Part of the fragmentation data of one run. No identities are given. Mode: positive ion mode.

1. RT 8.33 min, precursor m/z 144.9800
62.9294	196
103.9555	136
121.9660	999
144.9821	40

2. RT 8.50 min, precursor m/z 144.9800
62.9294	203
103.9555	133
121.9661	999
144.9821	38

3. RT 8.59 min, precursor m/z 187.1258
68.9954	40
83.0856	58
88.0214	396
122.9645	307
123.9641	198
145.9801	99
187.1228	999

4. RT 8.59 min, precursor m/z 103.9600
58.0656	101
62.9294	999

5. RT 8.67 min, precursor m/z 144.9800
62.9294	206
103.9555	135
121.9661	999
144.9821	37

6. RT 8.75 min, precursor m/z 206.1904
80.9479	68
113.9636	247
114.9664	80
115.9641	982
116.0530	23
131.9741	84
133.9747	233
165.9910	85
184.0014	107
206.1903	999

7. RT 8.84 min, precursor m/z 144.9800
62.9295	196
103.9555	133
121.9661	999
144.9821	39

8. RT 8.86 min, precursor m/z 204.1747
72.9373	81
90.9476	23
112.9669	42
113.9637	999
131.9742	390
154.9903	86
204.1747	316

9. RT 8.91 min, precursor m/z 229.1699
54.9499	46
229.1696	999

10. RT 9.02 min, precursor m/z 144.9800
62.9294	192
103.9555	127
121.9661	999
144.9821	46

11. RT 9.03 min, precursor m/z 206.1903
113.9637	165
114.9655	66
115.9641	999
116.9716	43
131.9740	68
132.9764	22
133.9746	283
156.9909	25
165.9911	69
184.0018	117
206.1904	908

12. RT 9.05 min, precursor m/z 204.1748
72.9373	81
90.9478	25
112.9664	39
113.9637	999
131.9742	364
154.9902	76
204.1747	404

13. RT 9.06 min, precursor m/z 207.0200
113.9636	73
115.9640	999
116.9716	47
133.9746	300
148.1116	22
156.9902	38
165.9913	72
184.0011	117

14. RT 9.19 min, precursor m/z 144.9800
62.9294	186
103.9555	122
121.9661	999
144.9822	48

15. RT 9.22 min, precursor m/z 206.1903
80.9479	14
113.9637	87
114.9652	17
115.9641	625
116.0527	13
131.9746	18
133.9747	139
134.0962	18
156.9906	18
165.9911	23
184.0015	84
206.1904	999

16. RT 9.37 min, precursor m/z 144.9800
62.9294	195
103.9555	135
121.9661	999
144.9823	47

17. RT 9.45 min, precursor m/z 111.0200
68.0500	312
69.0449	405
70.0291	523
70.0656	560
83.0605	999
87.0041	606
88.0044	553
89.0021	453

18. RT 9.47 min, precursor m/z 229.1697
63.9373	39
229.1693	999

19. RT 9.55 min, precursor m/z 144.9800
62.9295	187
103.9555	123
120.9650	26
121.9662	999
144.9823	39

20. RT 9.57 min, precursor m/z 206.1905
115.9641	526
116.0533	13
116.9720	17
133.9747	152
135.1031	14
165.9909	54
184.0015	63
206.1904	999

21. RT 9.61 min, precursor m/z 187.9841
94.8761	146
96.1171	152
132.1329	191
139.0106	178
149.0232	999

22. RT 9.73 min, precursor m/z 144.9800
62.9295	192
103.9556	121
120.9648	31
121.9661	999
144.9823	46

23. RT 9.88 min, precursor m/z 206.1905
115.9641	999
116.9719	26
133.9746	336
156.9911	22
165.9913	39
184.0022	130
206.1904	715

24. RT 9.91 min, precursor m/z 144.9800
62.9295	170
103.9556	137
120.9651	23
121.9661	999
144.9818	48

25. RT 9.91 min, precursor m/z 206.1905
115.9641	860
116.9722	26
133.9749	218
165.9914	71
184.0013	110
206.1905	999

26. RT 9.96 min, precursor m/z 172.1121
72.0447	111
89.0709	135
116.9720	111
156.9056	21
172.1120	999

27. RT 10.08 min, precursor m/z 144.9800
62.9294	176
103.9555	113
121.9661	999
144.9821	40

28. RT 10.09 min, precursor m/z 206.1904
115.9641	988
116.9722	27
133.9747	306
138.9798	27
148.1125	23
153.0153	20
156.9913	39
163.1353	24
165.9913	82
184.0022	141
206.1905	999

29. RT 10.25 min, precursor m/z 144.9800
62.9294	171
103.9557	142
120.9651	26
121.9662	999
144.9821	39

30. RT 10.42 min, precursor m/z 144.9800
62.9295	195
103.9555	103
121.9662	999
144.9816	47

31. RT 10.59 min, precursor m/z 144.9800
62.9295	182
103.9556	139
121.9662	999
144.9819	40

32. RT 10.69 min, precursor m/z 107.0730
77.9852	20
79.0544	25
90.9796	21
92.0496	43
93.0577	30
107.0731	999

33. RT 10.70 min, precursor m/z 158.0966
51.0018	27
90.9767	166
102.0913	37
117.9595	33
158.0966	999

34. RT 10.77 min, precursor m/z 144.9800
62.9294	194
103.9556	130
121.9661	999
144.9820	38

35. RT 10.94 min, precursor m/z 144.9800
62.9295	194
103.9556	122
121.9661	999
144.9821	39

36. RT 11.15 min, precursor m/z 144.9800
62.9294	220
103.9556	156
121.9661	999
144.9822	45

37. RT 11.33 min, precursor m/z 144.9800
62.9295	189
103.9556	136
121.9662	999
144.9821	49

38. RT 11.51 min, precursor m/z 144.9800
62.9295	216
103.9556	129
121.9662	999
144.9823	46

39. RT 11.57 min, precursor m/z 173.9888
118.0648	725
132.0813	999

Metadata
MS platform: Q Exactive
This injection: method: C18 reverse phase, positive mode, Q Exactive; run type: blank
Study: CMI - SEED - Cecum Metabolomics
Accession: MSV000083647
